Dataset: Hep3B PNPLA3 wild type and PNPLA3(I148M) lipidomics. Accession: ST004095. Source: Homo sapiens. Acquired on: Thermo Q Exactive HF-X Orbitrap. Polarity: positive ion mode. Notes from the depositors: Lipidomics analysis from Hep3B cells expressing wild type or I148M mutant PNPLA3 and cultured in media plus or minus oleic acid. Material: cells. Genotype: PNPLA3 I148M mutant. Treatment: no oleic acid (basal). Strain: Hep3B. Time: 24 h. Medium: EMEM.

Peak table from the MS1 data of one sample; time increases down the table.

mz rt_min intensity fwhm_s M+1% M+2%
523.4718 9.78 1.2e6 7 - -
313.2733 9.78 1.0e6 10 - -
1518.0506 9.78 6.3e5 8 118 -
597.4875 9.80 6.6e6 7 40 -
750.5633 9.80 4.0e6 11 44 -
760.4858 9.80 1.8e6 9 44 -
1468.0376 9.80 1.8e6 12 93 48
1761.1018 9.80 1.5e6 5 84 -
694.8796 9.80 6.9e5 8 - -
369.3512 9.80 6.3e5 19 - -
712.5427 9.81 2.1e6 14 - -
1476.0047 9.81 1.1e6 5 94 -
1619.0353 9.81 9.9e5 12 105 -
387.2890 9.81 8.4e5 13 - -
1623.0478 9.82 3.1e6 5 91 51
1615.0791 9.82 1.4e6 9 86 -
823.5479 9.82 7.4e5 9 - -
737.5022 9.82 7.2e5 25 - -
1573.0297 9.82 6.9e5 7 - -
840.5732 9.84 2.3e6 12 43 -
1770.0893 9.85 8.5e5 5 140 51
712.4905 9.85 6.8e5 6 - -
816.5729 9.85 6.7e5 26 - -
857.5881 9.87 6.6e6 13 27 8
1787.1177 9.87 2.7e6 8 128 52
826.5936 9.87 1.1e6 19 58 -
838.5564 9.87 9.5e5 12 - -
762.6716 9.87 7.9e5 13 - -
1665.0917 9.87 7.1e5 5 - -
1487.0869 9.87 6.7e5 11 - -
907.5303 9.88 7.3e6 9 52 17
887.5549 9.88 5.9e6 10 25 -
923.4971 9.88 1.1e6 10 50 -
929.5117 9.88 7.8e5 8 59 -
833.5741 9.88 6.5e5 27 - -
743.5401 9.90 1.6e6 43 - -
1641.0973 9.90 9.8e5 5 91 -
651.5343 9.91 1.7e6 10 46 -
1669.0509 9.91 6.5e5 4 - -
928.5914 9.93 3.0e6 9 59 30
800.5908 9.93 1.3e6 13 - -
911.5649 9.93 8.1e5 9 47 -
794.5084 9.94 1.3e6 12 41 -
878.6210 9.94 6.4e5 17 - -
722.5326 9.96 2.9e6 10 44 19
806.4950 9.96 1.4e6 7 52 -
814.5362 9.96 1.1e6 8 75 -
880.5849 9.96 1.0e6 14 49 -
762.5622 9.96 6.7e5 6 - -
719.5700 9.99 4.3e6 9 44 -
721.5020 9.99 1.2e6 8 34 -
720.4946 9.99 9.0e5 7 - -
602.5224 10.00 1.2e6 9 - -
878.5740 10.03 2.8e6 11 - -
573.4874 10.03 1.9e6 8 - -
764.5464 10.03 1.6e6 5 - -
601.5183 10.05 2.7e6 10 - -
722.5691 10.06 1.5e6 17 - -
879.5788 10.08 1.6e6 11 - -
832.5101 10.08 1.1e6 9 - -
1514.0407 10.08 8.3e5 6 - -
703.5391 10.08 6.2e5 14 - -
715.5730 10.09 3.1e6 13 35 -
824.5920 10.09 2.5e6 14 - -
1510.0817 10.09 2.0e6 10 - -
1590.0733 10.09 1.3e6 6 85 -
1472.0670 10.09 1.3e6 9 131 61
686.5570 10.09 9.8e5 9 - -
1485.0710 10.09 8.1e5 4 - -
1536.1000 10.11 2.2e6 15 - -
791.5424 10.11 1.7e6 9 64 -
1582.0815 10.11 1.5e6 12 104 79
780.1416 10.11 1.3e6 10 - -
1192.8079 10.11 1.2e6 10 - -
861.5467 10.11 1.0e6 11 - -
786.5588 10.11 9.3e5 9 - -
687.5609 10.11 7.1e5 4 - -
302.7897 10.11 6.5e5 19 - -
818.5083 10.12 4.8e6 12 48 17
774.2159 10.12 4.8e6 7 - -
786.9686 10.12 4.5e6 7 - -
882.5989 10.12 3.4e6 11 55 -
775.2073 10.12 2.4e6 7 - -
787.9834 10.12 2.3e6 6 - -
800.0274 10.12 1.2e6 8 - -
1541.0609 10.12 1.2e6 11 - -
409.7534 10.12 1.1e6 12 - -
1589.1254 10.12 7.4e5 9 - -
822.5251 10.12 7.1e5 13 - -
836.5440 10.14 4.3e6 12 52 16
825.5930 10.14 1.6e6 13 - -
864.5087 10.14 8.7e5 9 - -
780.4861 10.15 5.0e6 12 51 -
1498.0874 10.15 2.9e6 9 81 47
1537.1037 10.15 1.8e6 15 70 -
780.9458 10.15 1.5e6 11 52 -
803.0366 10.15 1.3e6 10 - -
870.5222 10.15 1.2e6 14 - -
799.5283 10.15 7.3e5 9 - -
1194.8272 10.15 6.7e5 7 - -
1586.1156 10.17 4.4e6 10 91 48
520.5080 10.17 2.1e6 6 34 -
1046.6578 10.17 2.1e6 9 82 -
810.5777 10.17 1.9e6 19 - -
214.3658 10.17 1.9e6 11 - -
1511.0862 10.17 1.7e6 13 54 -
844.5260 10.17 1.7e6 12 - -
1007.6699 10.17 1.2e6 7 - -
842.5874 10.17 1.1e6 10 - -
1556.0750 10.17 8.9e5 8 - -
724.2007 10.17 8.0e5 13 - -
814.3223 10.17 7.6e5 8 - -
1041.7016 10.18 3.5e6 8 66 -
780.4203 10.18 1.5e6 12 53 -
1006.6690 10.18 1.1e6 9 - -
780.7332 10.18 9.8e5 12 - -
1564.1164 10.20 7.1e5 6 - -
799.9138 10.21 1.3e6 14 - -
1524.1003 10.21 1.1e6 13 - -
800.9071 10.21 7.0e5 10 - -
201.6386 10.21 7.0e5 15 - -
712.9419 10.21 6.3e5 8 - -
852.5580 10.23 1.5e6 6 - -
813.3070 10.23 1.3e6 10 - -
1557.0714 10.23 9.3e5 9 - -
1612.1313 10.23 8.1e5 9 117 -
201.6432 10.23 7.1e5 15 - -
850.6045 10.24 1.0e6 17 - -
845.5299 10.24 7.8e5 9 - -
1518.0524 10.26 5.3e6 8 79 62
786.5300 10.26 3.4e6 8 48 -
1456.0367 10.26 1.7e6 9 108 -
1525.1054 10.26 1.0e6 12 - -
890.5754 10.26 9.3e5 7 - -
524.5037 10.26 8.0e5 6 - -
1542.0578 10.26 7.6e5 6 - -
1476.0049 10.27 5.9e6 6 96 49
1544.0688 10.27 5.0e6 12 91 -
570.5468 10.27 4.6e6 5 34 -
760.4857 10.27 3.9e6 6 41 -
847.6017 10.27 3.5e6 6 40 -
1468.0399 10.27 1.5e6 10 89 -
341.3049 10.27 9.1e5 12 - -
664.5263 10.29 2.9e6 15 - -
1494.0540 10.29 2.6e6 11 91 44
314.2766 10.29 1.9e6 14 - -
840.5702 10.29 1.4e6 6 83 -
776.4610 10.29 7.9e5 8 - -
732.6734 10.29 7.4e5 8 - -
367.3202 10.29 7.2e5 7 - -
750.5328 10.30 2.4e6 11 28 -
866.5816 10.30 1.7e6 16 - -
214.3623 10.30 1.3e6 15 - -
385.2732 10.30 1.1e6 10 - -
1569.0713 10.30 7.8e5 3 - -
766.5598 10.32 7.5e6 12 53 -
1502.0208 10.32 6.3e6 7 91 51
676.4903 10.32 3.0e6 8 34 -
1572.0884 10.32 1.0e6 12 - -
1570.0831 10.33 1.9e6 11 - -
665.5312 10.33 1.3e6 11 - -
1521.0719 10.34 2.6e6 14 50 -
1482.0513 10.34 2.4e6 11 83 61
1513.0452 10.34 1.7e6 8 110 46
770.7392 10.34 1.0e6 9 - -
758.3811 10.34 9.8e5 7 - -
302.7921 10.34 7.6e5 13 - -
802.4733 10.34 6.3e5 10 - -
749.5319 10.36 5.4e6 11 - -
1546.0783 10.36 3.1e6 13 62 33
1508.0682 10.36 1.5e6 10 117 -
1550.0197 10.36 1.2e6 4 - -
1625.0623 10.36 1.1e6 8 121 -
771.5152 10.36 9.2e5 10 - -
723.5732 10.36 7.0e5 14 - -
883.5294 10.36 6.8e5 4 - -
861.5468 10.38 3.9e6 7 47 16
1571.0864 10.38 2.0e6 11 - -
1528.0371 10.39 8.1e6 8 107 59
786.4996 10.39 5.8e6 8 53 18
688.6339 10.39 1.1e6 17 - -
826.6006 10.39 7.0e5 20 - -
707.6052 10.40 2.5e6 16 - -
1539.0598 10.40 2.2e6 9 103 65
589.5188 10.40 1.5e6 10 - -
1551.0214 10.40 1.0e6 5 - -
718.6110 10.40 9.8e5 23 - -
574.4461 10.40 8.1e5 8 - -
822.5273 10.42 3.7e6 9 50 20
1649.0637 10.42 1.1e6 6 117 -
384.3256 10.42 9.8e5 13 - -
1493.0770 10.42 6.7e5 9 - -
885.5484 10.43 4.8e6 6 54 -
747.5624 10.43 2.9e6 21 - -
848.5436 10.43 7.1e5 7 - -
854.5650 10.43 6.9e5 7 - -
887.5630 10.45 4.2e6 10 52 -
492.4772 10.45 3.7e6 8 31 -
510.4879 10.45 3.0e6 8 41 -
734.5331 10.45 2.7e6 10 49 -
